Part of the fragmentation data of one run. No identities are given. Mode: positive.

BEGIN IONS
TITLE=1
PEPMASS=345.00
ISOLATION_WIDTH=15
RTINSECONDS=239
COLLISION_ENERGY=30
84.960 100
93.037 59
281.026 38
314.986 33
329.324 33
325.015 32
327.052 31
343.026 29
75.027 29
77.042 27
345.064 26
91.058 23
51.941 23
72.938 21
END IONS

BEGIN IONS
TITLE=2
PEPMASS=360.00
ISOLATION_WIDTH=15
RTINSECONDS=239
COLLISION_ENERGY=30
354.090 100
169.088 42
325.016 39
343.026 33
281.026 28
355.092 26
109.029 24
185.002 22
81.034 10
72.938 10
181.076 9
299.036 9
220.990 8
65.039 8
END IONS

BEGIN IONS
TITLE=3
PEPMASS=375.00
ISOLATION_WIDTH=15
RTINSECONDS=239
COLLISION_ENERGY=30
325.015 100
369.006 47
326.019 24
226.893 14
84.960 13
123.081 12
370.010 12
95.086 10
208.883 8
131.049 8
109.101 7
121.028 7
93.037 7
72.938 7
END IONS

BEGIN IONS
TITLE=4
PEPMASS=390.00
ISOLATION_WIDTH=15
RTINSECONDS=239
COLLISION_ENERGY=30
115.076 100
149.023 59
69.071 44
84.960 16
97.065 16
95.086 14
123.080 14
109.101 13
167.034 12
72.938 11
73.065 11
274.046 11
57.071 10
93.070 10
END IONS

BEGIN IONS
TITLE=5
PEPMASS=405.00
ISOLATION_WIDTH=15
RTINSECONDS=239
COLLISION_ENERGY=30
115.076 100
196.956 44
325.016 38
69.071 35
178.946 33
343.027 32
150.951 30
97.065 25
123.081 24
95.086 23
134.956 22
209.117 21
281.026 20
237.112 17
END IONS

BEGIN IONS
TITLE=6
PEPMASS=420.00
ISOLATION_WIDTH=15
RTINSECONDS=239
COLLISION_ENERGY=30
417.151 100
415.233 70
71.086 48
149.023 46
97.102 45
125.096 45
55.055 31
85.102 29
57.071 29
83.086 25
69.071 22
107.086 20
189.112 20
418.156 19
END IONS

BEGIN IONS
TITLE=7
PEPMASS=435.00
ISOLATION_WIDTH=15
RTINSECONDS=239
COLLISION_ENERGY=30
387.199 100
237.112 76
433.118 71
56.966 69
209.117 67
411.239 63
69.071 55
432.256 53
57.071 49
189.043 46
123.080 46
293.174 44
59.050 41
225.091 40
END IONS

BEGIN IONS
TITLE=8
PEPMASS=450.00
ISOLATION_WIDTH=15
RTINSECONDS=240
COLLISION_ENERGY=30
428.134 100
445.160 67
205.016 56
449.088 39
429.137 25
187.005 24
446.163 21
69.071 16
72.938 14
154.050 13
90.948 11
98.060 10
267.063 10
321.074 10
END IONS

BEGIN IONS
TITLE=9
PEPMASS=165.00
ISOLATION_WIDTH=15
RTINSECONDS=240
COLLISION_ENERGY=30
104.964 100
90.948 80
165.070 75
122.974 70
152.062 62
84.960 57
72.938 56
158.154 54
132.958 45
150.969 44
56.943 35
102.092 22
108.958 20
109.065 19
END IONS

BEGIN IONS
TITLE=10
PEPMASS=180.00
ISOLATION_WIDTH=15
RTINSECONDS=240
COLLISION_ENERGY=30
167.073 100
150.951 47
152.967 32
134.956 31
168.962 24
79.022 19
72.938 16
90.948 16
61.011 15
159.013 15
123.081 13
168.076 13
146.060 12
132.959 12
END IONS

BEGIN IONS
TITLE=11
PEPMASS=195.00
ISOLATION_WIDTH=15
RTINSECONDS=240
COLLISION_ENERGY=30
84.960 100
194.117 88
95.086 78
173.005 72
72.938 71
121.101 71
90.948 70
187.021 69
74.097 66
132.958 63
107.086 57
57.071 55
137.096 55
81.070 54
END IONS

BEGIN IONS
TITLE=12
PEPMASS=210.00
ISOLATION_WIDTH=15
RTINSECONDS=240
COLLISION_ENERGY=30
202.964 100
150.951 90
90.948 88
72.938 88
194.944 81
95.086 71
141.000 66
69.071 64
107.086 64
207.080 62
105.034 61
196.956 59
121.101 59
152.967 58
END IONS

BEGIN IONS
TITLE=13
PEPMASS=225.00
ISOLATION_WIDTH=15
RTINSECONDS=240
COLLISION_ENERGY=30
225.091 100
131.049 86
121.028 45
103.054 26
147.044 10
132.053 8
207.080 5
179.086 4
122.032 4
107.049 3
119.049 2
104.058 2
END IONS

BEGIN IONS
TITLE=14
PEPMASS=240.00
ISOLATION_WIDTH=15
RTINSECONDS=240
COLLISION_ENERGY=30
226.893 100
208.883 25
224.898 13
180.888 12
215.901 9
236.877 8
72.938 7
58.066 7
197.890 7
90.948 5
55.935 5
57.071 4
198.898 4
81.070 4
END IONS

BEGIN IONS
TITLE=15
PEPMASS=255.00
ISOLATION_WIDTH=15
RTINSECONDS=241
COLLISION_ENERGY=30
167.085 100
255.065 18
51.941 17
90.948 15
224.927 15
84.960 15
168.089 13
218.868 13
95.086 12
72.938 12
109.101 10
226.894 10
81.070 9
238.942 9
END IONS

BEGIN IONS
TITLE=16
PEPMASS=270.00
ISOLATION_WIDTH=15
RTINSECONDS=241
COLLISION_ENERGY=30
269.080 100
182.096 58
201.054 23
270.084 18
167.073 14
183.100 9
90.092 8
135.044 8
190.050 6
254.057 6
213.091 5
237.055 4
253.049 4
202.058 3
END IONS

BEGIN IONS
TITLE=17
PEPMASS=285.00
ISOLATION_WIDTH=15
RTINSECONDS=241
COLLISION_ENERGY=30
226.894 100
285.077 56
208.883 48
229.052 44
282.883 41
254.888 37
264.873 34
218.868 33
72.938 33
95.086 28
283.263 25
236.878 25
81.070 24
90.948 24
END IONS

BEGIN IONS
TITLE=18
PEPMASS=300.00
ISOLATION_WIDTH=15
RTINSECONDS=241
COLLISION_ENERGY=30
226.893 100
254.888 55
268.904 52
57.071 52
95.086 51
218.868 49
123.081 46
121.101 45
69.070 44
109.101 43
236.878 42
107.086 39
67.055 38
81.070 37
END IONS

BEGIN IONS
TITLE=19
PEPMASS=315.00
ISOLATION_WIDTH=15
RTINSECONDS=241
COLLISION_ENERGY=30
84.960 100
303.088 77
314.987 64
226.893 41
121.029 30
285.077 29
264.872 25
282.883 24
95.086 24
102.970 22
229.052 22
208.883 22
69.071 20
123.080 18
END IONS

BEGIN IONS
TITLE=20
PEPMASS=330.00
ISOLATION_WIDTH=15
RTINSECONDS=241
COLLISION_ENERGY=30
281.026 100
329.201 57
325.015 44
299.036 30
72.938 27
93.037 25
220.989 25
282.029 23
81.034 21
152.963 18
207.081 17
196.989 17
90.948 15
170.974 15
END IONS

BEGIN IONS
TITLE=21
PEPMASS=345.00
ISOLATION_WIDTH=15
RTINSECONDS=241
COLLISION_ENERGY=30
93.037 100
329.323 51
84.960 44
77.042 36
91.058 34
81.070 32
75.027 32
69.071 27
342.262 26
314.984 23
58.066 21
95.086 20
123.081 18
67.055 17
END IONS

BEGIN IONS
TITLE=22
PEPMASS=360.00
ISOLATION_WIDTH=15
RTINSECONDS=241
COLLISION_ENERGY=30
354.090 100
169.088 36
109.029 21
355.092 19
185.002 19
325.016 11
181.075 9
343.026 8
281.025 8
356.087 7
215.037 7
168.081 6
72.938 6
65.039 6
END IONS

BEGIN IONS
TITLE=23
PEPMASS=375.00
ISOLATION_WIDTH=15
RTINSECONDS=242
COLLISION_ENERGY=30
325.015 100
123.080 84
226.893 71
369.004 56
95.086 48
69.071 42
81.070 39
90.948 37
97.065 37
69.034 34
93.070 34
72.938 32
55.055 31
93.037 30
END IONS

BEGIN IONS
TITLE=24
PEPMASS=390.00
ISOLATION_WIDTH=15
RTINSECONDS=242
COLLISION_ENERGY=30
149.023 100
115.075 78
105.070 54
69.070 50
123.081 30
90.948 29
57.071 29
109.101 24
97.065 23
67.055 22
81.070 21
95.086 21
72.938 20
245.047 20
END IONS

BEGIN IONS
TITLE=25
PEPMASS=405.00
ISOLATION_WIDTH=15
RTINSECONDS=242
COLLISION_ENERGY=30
115.076 100
69.071 65
123.081 58
57.071 54
95.086 51
97.065 50
81.070 45
83.050 42
209.117 38
83.086 38
109.101 37
226.893 37
93.070 34
72.938 33
END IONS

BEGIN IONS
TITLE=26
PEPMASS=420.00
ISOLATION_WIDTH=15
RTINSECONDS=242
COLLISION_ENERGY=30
149.023 100
71.086 97
417.151 87
57.071 68
85.102 64
415.231 56
125.096 51
97.101 42
55.055 37
97.065 36
83.086 33
95.086 32
123.081 31
107.086 29
END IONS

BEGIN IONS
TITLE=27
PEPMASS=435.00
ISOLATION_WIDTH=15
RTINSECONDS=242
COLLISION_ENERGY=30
123.081 100
57.071 80
97.065 74
237.112 70
95.086 68
109.101 64
56.966 64
81.070 60
432.256 55
411.238 54
428.134 54
209.117 54
387.199 49
59.050 48
END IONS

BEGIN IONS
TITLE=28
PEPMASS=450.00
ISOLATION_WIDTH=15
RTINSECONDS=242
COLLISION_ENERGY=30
428.133 100
445.160 68
429.138 27
446.162 19
205.016 17
449.088 13
154.050 12
98.060 12
187.005 9
321.075 9
410.122 9
201.055 8
267.065 8
126.055 6
END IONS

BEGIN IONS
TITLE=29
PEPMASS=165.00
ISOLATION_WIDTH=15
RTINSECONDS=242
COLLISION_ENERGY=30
104.964 100
90.948 78
122.974 75
165.069 62
72.938 59
84.960 50
152.062 48
150.969 43
132.958 39
56.943 35
158.154 28
108.958 21
109.065 19
69.071 18
END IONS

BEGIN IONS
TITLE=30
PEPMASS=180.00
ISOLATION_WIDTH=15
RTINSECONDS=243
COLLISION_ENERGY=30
167.073 100
150.951 50
152.967 34
134.956 32
168.961 25
79.022 22
179.106 20
90.948 18
72.938 18
61.011 16
123.081 14
57.034 14
159.013 14
146.060 14
END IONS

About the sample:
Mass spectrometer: Thermo Q Exactive Orbitrap
Method: positive ion mode, C18 reversed phase
Run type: standard
Material: small molecule standard mixes
This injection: sample source: standards (STD); pulldowngroup: standards; chromatography: Reversed phase; Thermo Hypersil GOLD aQ C18 (100 x 2.1mm,1.9um)
Project: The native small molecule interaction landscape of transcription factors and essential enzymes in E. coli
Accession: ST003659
